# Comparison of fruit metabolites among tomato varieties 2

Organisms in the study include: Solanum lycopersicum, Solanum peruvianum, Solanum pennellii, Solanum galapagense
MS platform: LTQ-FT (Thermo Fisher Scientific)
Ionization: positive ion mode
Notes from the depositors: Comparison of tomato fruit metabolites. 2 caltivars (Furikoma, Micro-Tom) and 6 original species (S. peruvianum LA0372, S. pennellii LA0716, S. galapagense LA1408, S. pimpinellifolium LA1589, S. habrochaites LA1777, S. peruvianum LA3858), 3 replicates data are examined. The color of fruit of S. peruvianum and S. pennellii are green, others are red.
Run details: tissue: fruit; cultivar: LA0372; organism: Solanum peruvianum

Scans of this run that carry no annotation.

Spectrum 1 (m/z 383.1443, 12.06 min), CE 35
peakList <- data.frame(mz = c(221.086, 204.073, 263.087, 366.242, 315.064),
  intensity = c(100, 46, 8, 6, 4))

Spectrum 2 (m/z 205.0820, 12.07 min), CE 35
peakList <- data.frame(mz = c(163.050, 163.994, 187.030, 177.016, 149.047, 161.211, 188.125, 158.980, 135.092, 169.136, 160.025, 192.892, 181.229, 132.991, 138.988, 157.120, 170.070, 141.050, 127.134),
  intensity = c(100, 74, 67, 49, 37, 26, 25, 19, 17, 13, 11, 11, 8, 5, 4, 4, 4, 4, 4))

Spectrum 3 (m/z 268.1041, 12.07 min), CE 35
peakList <- data.frame(mz = c(136.079),
  intensity = c(100))

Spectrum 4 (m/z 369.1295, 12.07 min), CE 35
peakList <- data.frame(mz = c(182.053, 363.254, 328.241, 360.180, 351.116, 346.209, 323.122, 332.986, 309.041, 326.980, 334.703, 247.174, 325.007, 292.221, 340.945, 263.179, 313.159, 165.114, 307.153, 162.142, 239.853, 303.232),
  intensity = c(100, 25, 23, 16, 15, 14, 14, 14, 10, 9, 9, 9, 9, 9, 9, 5, 5, 5, 5, 5, 4, 3))

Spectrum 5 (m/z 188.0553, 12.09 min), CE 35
peakList <- data.frame(mz = c(170.044),
  intensity = c(100))

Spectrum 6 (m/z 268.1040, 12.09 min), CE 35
peakList <- data.frame(mz = c(136.064),
  intensity = c(100))

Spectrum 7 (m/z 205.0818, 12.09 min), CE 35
peakList <- data.frame(mz = c(163.178, 176.999, 164.032, 187.133, 188.099, 195.811, 190.192, 169.200, 159.136, 161.087, 149.122, 182.198, 168.084, 115.071, 109.066, 139.156, 135.130, 140.007, 180.935, 178.159, 172.933, 125.048, 182.943, 96.902),
  intensity = c(100, 95, 78, 73, 60, 53, 36, 32, 30, 26, 25, 19, 18, 15, 13, 7, 7, 7, 6, 5, 5, 4, 4, 3))

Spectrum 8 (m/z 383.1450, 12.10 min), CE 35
peakList <- data.frame(mz = c(221.114, 204.104, 314.988, 314.051, 366.181),
  intensity = c(100, 33, 10, 5, 3))

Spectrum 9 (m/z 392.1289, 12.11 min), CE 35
peakList <- data.frame(mz = c(149.052, 373.942, 348.058, 310.111, 347.259, 150.061, 166.995, 301.982, 331.880, 230.278, 168.046, 280.046, 324.220, 197.188, 351.237, 267.974, 229.054, 346.300, 340.138, 328.829, 262.885, 204.192, 235.008, 204.975, 369.455, 227.104, 206.093, 261.107, 154.995, 121.081),
  intensity = c(100, 94, 34, 31, 25, 23, 17, 13, 13, 13, 11, 9, 9, 8, 8, 8, 7, 7, 7, 6, 6, 6, 5, 5, 5, 5, 4, 4, 4, 3))

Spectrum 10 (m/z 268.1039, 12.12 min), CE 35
peakList <- data.frame(mz = c(136.117),
  intensity = c(100))

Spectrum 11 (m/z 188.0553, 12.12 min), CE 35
peakList <- data.frame(mz = c(170.050),
  intensity = c(100))

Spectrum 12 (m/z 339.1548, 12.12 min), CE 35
peakList <- data.frame(mz = c(160.117, 177.038, 322.133, 321.335, 227.135, 202.165),
  intensity = c(100, 66, 57, 5, 4, 3))

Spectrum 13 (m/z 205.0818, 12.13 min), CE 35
peakList <- data.frame(mz = c(163.134, 177.200, 163.989, 161.054, 187.047, 148.982, 190.134, 159.056, 135.110, 186.111, 188.197, 138.026, 126.139, 189.073, 145.045),
  intensity = c(100, 74, 29, 27, 15, 13, 13, 10, 6, 5, 5, 4, 4, 4, 3))

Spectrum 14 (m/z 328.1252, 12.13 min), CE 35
peakList <- data.frame(mz = c(166.099),
  intensity = c(100))

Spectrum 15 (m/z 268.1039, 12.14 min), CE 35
peakList <- data.frame(mz = c(136.114),
  intensity = c(100))

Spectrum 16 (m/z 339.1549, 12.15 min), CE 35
peakList <- data.frame(mz = c(160.104, 177.064, 322.176, 321.222),
  intensity = c(100, 64, 55, 3))

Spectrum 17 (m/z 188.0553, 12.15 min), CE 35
peakList <- data.frame(mz = c(170.014),
  intensity = c(100))

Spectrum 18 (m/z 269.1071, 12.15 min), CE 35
peakList <- data.frame(mz = c(137.102, 136.108),
  intensity = c(100, 81))

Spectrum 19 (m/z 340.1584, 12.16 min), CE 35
peakList <- data.frame(mz = c(161.143, 323.267, 160.164, 178.054, 177.062, 322.145, 293.061, 203.187, 202.090, 304.185),
  intensity = c(100, 94, 73, 70, 41, 7, 5, 4, 4, 3))

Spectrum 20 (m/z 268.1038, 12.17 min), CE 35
peakList <- data.frame(mz = c(136.058),
  intensity = c(100))

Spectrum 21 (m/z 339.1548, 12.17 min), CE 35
peakList <- data.frame(mz = c(160.117, 177.069, 322.137, 321.388),
  intensity = c(100, 71, 57, 5))

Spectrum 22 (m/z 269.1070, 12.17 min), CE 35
peakList <- data.frame(mz = c(137.108, 136.110),
  intensity = c(100, 83))

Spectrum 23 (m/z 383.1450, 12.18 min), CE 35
peakList <- data.frame(mz = c(221.158, 204.093, 315.026),
  intensity = c(100, 28, 3))

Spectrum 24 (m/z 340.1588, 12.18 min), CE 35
peakList <- data.frame(mz = c(161.085, 323.162, 178.130, 160.085, 177.164, 322.181, 202.235, 305.170),
  intensity = c(100, 89, 70, 61, 45, 9, 3, 3))

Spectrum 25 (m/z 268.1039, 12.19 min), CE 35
peakList <- data.frame(mz = c(136.060),
  intensity = c(100))

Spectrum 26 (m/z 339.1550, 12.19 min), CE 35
peakList <- data.frame(mz = c(160.093, 177.094, 322.083, 227.126),
  intensity = c(100, 69, 57, 6))

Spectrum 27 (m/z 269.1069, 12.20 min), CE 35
peakList <- data.frame(mz = c(137.110, 136.130),
  intensity = c(100, 85))

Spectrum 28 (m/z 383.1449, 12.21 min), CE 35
peakList <- data.frame(mz = c(221.106, 204.109, 315.043),
  intensity = c(100, 26, 6))

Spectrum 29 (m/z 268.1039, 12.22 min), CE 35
peakList <- data.frame(mz = c(136.082),
  intensity = c(100))

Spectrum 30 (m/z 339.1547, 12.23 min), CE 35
peakList <- data.frame(mz = c(160.121, 177.081, 322.128, 227.046, 321.193),
  intensity = c(100, 66, 56, 25, 4))

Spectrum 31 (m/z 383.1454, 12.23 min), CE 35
peakList <- data.frame(mz = c(221.057, 204.147, 315.040, 313.944),
  intensity = c(100, 32, 25, 8))

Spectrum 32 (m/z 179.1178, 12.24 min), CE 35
peakList <- data.frame(mz = c(161.077, 150.950, 138.022, 147.131, 156.190, 121.093, 162.095, 159.165, 137.157, 123.120, 90.996, 81.086, 149.178),
  intensity = c(100, 37, 28, 17, 14, 10, 9, 8, 7, 7, 6, 5, 3))

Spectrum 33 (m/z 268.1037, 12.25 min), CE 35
peakList <- data.frame(mz = c(136.074),
  intensity = c(100))

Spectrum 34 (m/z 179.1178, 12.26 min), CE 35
peakList <- data.frame(mz = c(161.186, 157.995, 147.155, 137.985, 133.135, 151.131, 158.939, 123.078, 121.116, 137.149, 162.089, 166.988, 117.094, 149.015, 143.151, 105.078, 147.997, 170.189, 124.862),
  intensity = c(100, 56, 50, 50, 49, 46, 17, 14, 13, 11, 9, 8, 8, 7, 5, 4, 4, 3, 3))

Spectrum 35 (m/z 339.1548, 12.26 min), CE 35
peakList <- data.frame(mz = c(160.115, 177.167, 322.087, 227.036, 321.062, 132.149),
  intensity = c(100, 71, 54, 26, 7, 3))

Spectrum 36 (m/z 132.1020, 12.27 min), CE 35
peakList <- data.frame(mz = c(86.082),
  intensity = c(100))

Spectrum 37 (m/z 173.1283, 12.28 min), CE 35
peakList <- data.frame(mz = c(131.997, 155.140, 141.095, 127.126, 156.195, 114.041, 142.158, 137.142, 139.148, 91.045, 143.115, 132.951, 124.142),
  intensity = c(100, 92, 33, 25, 15, 5, 5, 5, 4, 4, 4, 3, 3))

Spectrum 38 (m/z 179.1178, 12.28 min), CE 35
peakList <- data.frame(mz = c(161.205, 151.112, 138.088, 158.082, 147.093, 133.105, 166.977, 137.145, 158.820, 86.110, 119.161, 162.011, 149.012, 107.139, 104.985, 163.106, 117.138, 167.928, 125.156, 87.113, 109.020),
  intensity = c(100, 47, 38, 37, 32, 31, 24, 19, 16, 13, 12, 11, 8, 7, 7, 4, 4, 4, 4, 4, 4))

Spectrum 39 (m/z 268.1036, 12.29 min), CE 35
peakList <- data.frame(mz = c(136.085),
  intensity = c(100))

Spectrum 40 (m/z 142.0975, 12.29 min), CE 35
peakList <- data.frame(mz = c(98.052, 124.158, 100.108, 133.128, 114.019, 125.165, 110.137),
  intensity = c(100, 30, 13, 8, 8, 4, 3))
